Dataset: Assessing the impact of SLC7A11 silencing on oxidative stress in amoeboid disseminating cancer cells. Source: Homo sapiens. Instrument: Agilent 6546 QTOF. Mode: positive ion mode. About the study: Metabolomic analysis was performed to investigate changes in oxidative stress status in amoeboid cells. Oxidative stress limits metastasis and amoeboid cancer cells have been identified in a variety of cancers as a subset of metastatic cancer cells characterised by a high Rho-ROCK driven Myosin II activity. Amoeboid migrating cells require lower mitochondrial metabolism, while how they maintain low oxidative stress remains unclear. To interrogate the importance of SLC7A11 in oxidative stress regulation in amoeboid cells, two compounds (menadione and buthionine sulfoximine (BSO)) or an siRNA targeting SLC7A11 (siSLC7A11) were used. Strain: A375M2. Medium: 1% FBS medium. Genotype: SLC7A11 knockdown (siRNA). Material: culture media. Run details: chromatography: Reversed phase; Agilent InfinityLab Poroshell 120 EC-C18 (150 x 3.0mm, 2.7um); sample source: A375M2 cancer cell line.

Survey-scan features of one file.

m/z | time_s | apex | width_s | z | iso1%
553.070 | 516 | 7.8e3 | 6 | 2 | 72
535.089 | 516 | 7.7e3 | 5 | - | -
294.105 | 516 | 7.6e3 | 12 | - | -
360.065 | 516 | 7.4e3 | 5 | - | -
447.114 | 516 | 7.2e3 | 5 | - | -
211.105 | 516 | 7.0e3 | 9 | - | -
868.253 | 517 | 4.4e4 | 7 | - | -
143.080 | 517 | 4.3e4 | 6 | - | -
124.074 | 517 | 3.7e4 | 5 | - | -
361.134 | 517 | 3.1e4 | 5 | 1 | 18
1083.163 | 517 | 3.1e4 | 8 | 1 | 45
438.194 | 517 | 3.0e4 | 5 | 1 | 26
468.110 | 517 | 2.9e4 | 7 | 1 | 18
246.045 | 517 | 2.8e4 | 6 | - | -
427.088 | 517 | 2.8e4 | 6 | - | -
361.078 | 517 | 2.7e4 | 6 | - | -
156.064 | 517 | 2.6e4 | 7 | - | -
248.060 | 517 | 2.4e4 | 6 | - | -
537.131 | 517 | 2.3e4 | 6 | 1 | 23
473.078 | 517 | 2.2e4 | 7 | 2 | 33
509.137 | 517 | 2.1e4 | 6 | 1 | 31
142.031 | 517 | 1.9e4 | 6 | - | -
586.102 | 517 | 1.8e4 | 5 | - | -
913.216 | 517 | 1.8e4 | 8 | 1 | 46
261.142 | 517 | 1.5e4 | 7 | - | -
894.235 | 517 | 1.5e4 | 6 | 1 | 31
176.969 | 517 | 1.5e4 | 15 | - | -
434.123 | 517 | 1.5e4 | 6 | - | -
396.113 | 517 | 1.5e4 | 6 | 2 | 35
890.234 | 517 | 1.5e4 | 6 | - | -
446.115 | 517 | 1.5e4 | 6 | 2 | 51
170.079 | 517 | 1.5e4 | 4 | - | -
791.219 | 517 | 1.5e4 | 6 | 1 | 38
1105.141 | 517 | 1.4e4 | 8 | - | -
180.035 | 517 | 1.3e4 | 5 | - | -
476.202 | 517 | 1.3e4 | 10 | - | -
247.052 | 517 | 1.3e4 | 6 | - | -
1067.193 | 517 | 1.2e4 | 8 | 1 | 43
339.152 | 517 | 1.2e4 | 6 | - | -
335.103 | 517 | 1.2e4 | 4 | - | -
585.370 | 517 | 1.2e4 | 5 | - | -
436.632 | 517 | 1.1e4 | 6 | - | -
1121.111 | 517 | 1.0e4 | 8 | 1 | 40
434.631 | 517 | 1.0e4 | 6 | - | -
327.060 | 517 | 1.0e4 | 6 | - | -
681.176 | 517 | 9.8e3 | 6 | - | -
106.064 | 517 | 9.7e3 | 5 | - | -
140.015 | 517 | 8.9e3 | 5 | - | -
182.050 | 517 | 8.8e3 | 6 | - | -
453.603 | 517 | 8.1e3 | 5 | - | -
653.115 | 517 | 7.5e3 | 5 | - | -
1259.123 | 517 | 7.1e3 | 7 | 1 | 45
456.100 | 517 | 7.0e3 | 4 | - | -
302.074 | 517 | 6.8e3 | 5 | - | -
108.043 | 517 | 6.7e3 | 7 | - | -
318.089 | 517 | 6.4e3 | 7 | - | -
184.074 | 518 | 5.2e4 | 4 | - | -
156.079 | 518 | 3.1e4 | 4 | - | -
202.084 | 518 | 2.5e4 | 4 | - | -
364.094 | 518 | 1.5e4 | 6 | 2 | 38
128.048 | 518 | 8.3e3 | 4 | - | -
410.165 | 519 | 3.2e4 | 12 | - | -
249.155 | 519 | 1.8e4 | 11 | - | -
929.181 | 519 | 1.0e4 | 8 | 1 | 35
1304.388 | 520 | 7.0e3 | 9 | - | -
431.105 | 521 | 1.4e4 | 17 | - | -
450.114 | 521 | 1.3e4 | 7 | 1 | 40
252.863 | 521 | 9.3e3 | 7 | - | -
110.974 | 521 | 8.2e3 | 15 | - | -
135.969 | 522 | 5.1e4 | 10 | 1 | 6
284.007 | 522 | 5.0e4 | 5 | 2 | 20
140.069 | 522 | 2.8e4 | 11 | 1 | 10
152.054 | 522 | 2.5e4 | 10 | 1 | 20
358.001 | 522 | 2.4e4 | 8 | - | -
166.016 | 522 | 2.0e4 | 12 | - | -
122.044 | 522 | 2.0e4 | 11 | - | -
276.019 | 522 | 1.9e4 | 5 | 2 | 27
615.180 | 522 | 1.6e4 | 5 | - | -
377.993 | 522 | 1.3e4 | 5 | - | -
164.088 | 522 | 1.3e4 | 13 | - | -
412.860 | 522 | 1.3e4 | 9 | - | -
138.021 | 522 | 1.1e4 | 13 | - | -
613.013 | 522 | 1.1e4 | 5 | - | -
258.004 | 522 | 1.1e4 | 8 | - | -
198.059 | 522 | 1.1e4 | 9 | - | -
604.144 | 522 | 1.0e4 | 9 | 1 | 28
310.018 | 522 | 1.0e4 | 5 | - | -
672.031 | 522 | 9.4e3 | 10 | - | -
136.006 | 522 | 9.3e3 | 9 | - | -
353.099 | 522 | 9.1e3 | 10 | - | -
455.940 | 522 | 8.9e3 | 5 | - | -
461.957 | 522 | 8.6e3 | 4 | - | -
110.014 | 522 | 8.1e3 | 6 | - | -
202.923 | 522 | 7.6e3 | 8 | - | -
571.910 | 522 | 7.3e3 | 7 | - | -
744.207 | 522 | 7.2e3 | 30 | - | -
154.070 | 522 | 7.0e3 | 6 | - | -
375.981 | 522 | 7.0e3 | 11 | - | -
597.035 | 522 | 6.8e3 | 5 | - | -
502.083 | 522 | 6.5e3 | 9 | - | -
399.104 | 523 | 5.2e4 | 10 | - | -
353.978 | 523 | 4.1e4 | 12 | 1 | 13
109.012 | 523 | 3.9e4 | 8 | - | -
164.000 | 523 | 3.9e4 | 8 | 1 | 7
631.157 | 523 | 2.6e4 | 8 | 1 | 33
120.011 | 523 | 2.3e4 | 8 | - | -
152.037 | 523 | 1.5e4 | 9 | - | -
430.148 | 523 | 1.4e4 | 5 | - | -
246.024 | 523 | 1.4e4 | 11 | - | -
122.027 | 523 | 1.3e4 | 9 | - | -
742.970 | 523 | 1.3e4 | 6 | - | -
515.072 | 523 | 1.2e4 | 7 | - | -
124.059 | 523 | 1.2e4 | 11 | - | -
585.898 | 523 | 1.1e4 | 7 | - | -
547.950 | 523 | 8.7e3 | 8 | - | -
100.027 | 523 | 8.6e3 | 11 | - | -
200.019 | 523 | 7.7e3 | 8 | - | -
529.060 | 523 | 7.4e3 | 7 | - | -
569.928 | 523 | 7.1e3 | 8 | - | -
111.010 | 523 | 6.6e3 | 6 | - | -
389.075 | 523 | 6.6e3 | 4 | - | -
845.066 | 523 | 6.5e3 | 7 | - | -
167.995 | 523 | 6.5e3 | 8 | - | -
356.011 | 524 | 3.9e4 | 9 | 1 | 29
181.074 | 524 | 2.8e4 | 9 | - | -
150.039 | 524 | 1.4e4 | 11 | - | -
338.001 | 524 | 8.8e3 | 10 | - | -
442.143 | 524 | 7.6e3 | 5 | - | -
411.167 | 524 | 6.7e3 | 13 | - | -
249.059 | 525 | 3.9e4 | 9 | 1 | 13
122.070 | 525 | 2.7e4 | 13 | - | -
614.023 | 525 | 1.4e4 | 8 | - | -
771.095 | 525 | 1.1e4 | 9 | - | -
755.116 | 525 | 8.2e3 | 7 | 1 | 42
297.139 | 525 | 7.9e3 | 7 | - | -
598.050 | 525 | 7.7e3 | 8 | - | -
475.129 | 525 | 7.4e3 | 4 | - | -
826.007 | 525 | 6.4e3 | 12 | - | -
541.209 | 526 | 2.8e4 | 7 | 1 | 46
562.088 | 526 | 2.4e4 | 7 | 1 | 32
557.187 | 526 | 2.1e4 | 7 | 1 | 39
594.966 | 526 | 1.3e4 | 6 | - | -
662.195 | 526 | 7.2e3 | 6 | - | -
156.010 | 526 | 6.9e3 | 9 | - | -
102.045 | 526 | 6.5e3 | 8 | - | -
198.951 | 527 | 2.4e4 | 19 | - | -
623.092 | 527 | 1.9e4 | 5 | 1 | 30
651.219 | 527 | 1.8e4 | 5 | - | -
243.050 | 527 | 1.6e4 | 6 | - | -
678.173 | 527 | 1.3e4 | 7 | 1 | 35
576.077 | 527 | 1.2e4 | 8 | - | -
409.123 | 527 | 1.2e4 | 6 | - | -
127.065 | 527 | 1.1e4 | 10 | - | -
1031.268 | 527 | 1.1e4 | 5 | 1 | 46
416.087 | 527 | 1.0e4 | 7 | - | -
604.201 | 527 | 1.0e4 | 6 | 1 | 38
588.224 | 527 | 9.9e3 | 6 | 1 | 49
609.103 | 527 | 7.5e3 | 6 | - | -
849.154 | 527 | 7.1e3 | 5 | - | -
403.027 | 527 | 6.9e3 | 6 | - | -
827.178 | 527 | 6.5e3 | 4 | - | -
607.115 | 527 | 6.5e3 | 5 | 1 | 40
141.056 | 528 | 3.6e4 | 7 | - | -
103.053 | 528 | 3.4e4 | 8 | 1 | 10
419.004 | 528 | 2.7e4 | 8 | 1 | 13
447.130 | 528 | 2.2e4 | 5 | 1 | 31
105.069 | 528 | 2.0e4 | 7 | - | -
431.163 | 528 | 1.8e4 | 6 | 1 | 28
105.043 | 528 | 1.6e4 | 6 | - | -
140.048 | 528 | 1.6e4 | 7 | - | -
635.240 | 528 | 1.5e4 | 5 | - | -
147.070 | 528 | 1.3e4 | 7 | - | -
636.242 | 528 | 1.1e4 | 4 | - | -
321.579 | 528 | 1.0e4 | 6 | - | -
145.091 | 528 | 9.5e3 | 7 | - | -
160.083 | 528 | 9.0e3 | 10 | - | -
104.048 | 528 | 7.7e3 | 7 | - | -
122.035 | 528 | 6.6e3 | 7 | - | -
385.314 | 529 | 1.0e4 | 6 | - | -
456.951 | 529 | 8.4e3 | 9 | - | -
958.885 | 529 | 8.0e3 | 5 | 2 | 72
295.126 | 529 | 7.5e3 | 6 | - | -
440.985 | 530 | 8.2e3 | 8 | - | -
958.391 | 530 | 8.2e3 | 5 | 2 | 101
484.106 | 530 | 6.4e3 | 6 | - | -
261.142 | 531 | 2.7e4 | 7 | 1 | 19
394.702 | 531 | 1.4e4 | 4 | - | -
443.319 | 531 | 1.0e4 | 5 | - | -
579.195 | 531 | 6.6e3 | 12 | - | -
428.150 | 532 | 3.2e4 | 7 | 1 | 21
419.225 | 532 | 1.2e4 | 5 | - | -
327.033 | 532 | 1.1e4 | 6 | - | -
283.124 | 532 | 1.0e4 | 7 | - | -
130.049 | 532 | 1.0e4 | 7 | - | -
244.116 | 532 | 1.0e4 | 7 | - | -
198.111 | 532 | 9.5e3 | 7 | - | -
235.116 | 532 | 8.0e3 | 7 | - | -
197.988 | 532 | 7.9e3 | 5 | - | -
502.995 | 532 | 7.3e3 | 6 | - | -
281.122 | 532 | 6.5e3 | 6 | - | -
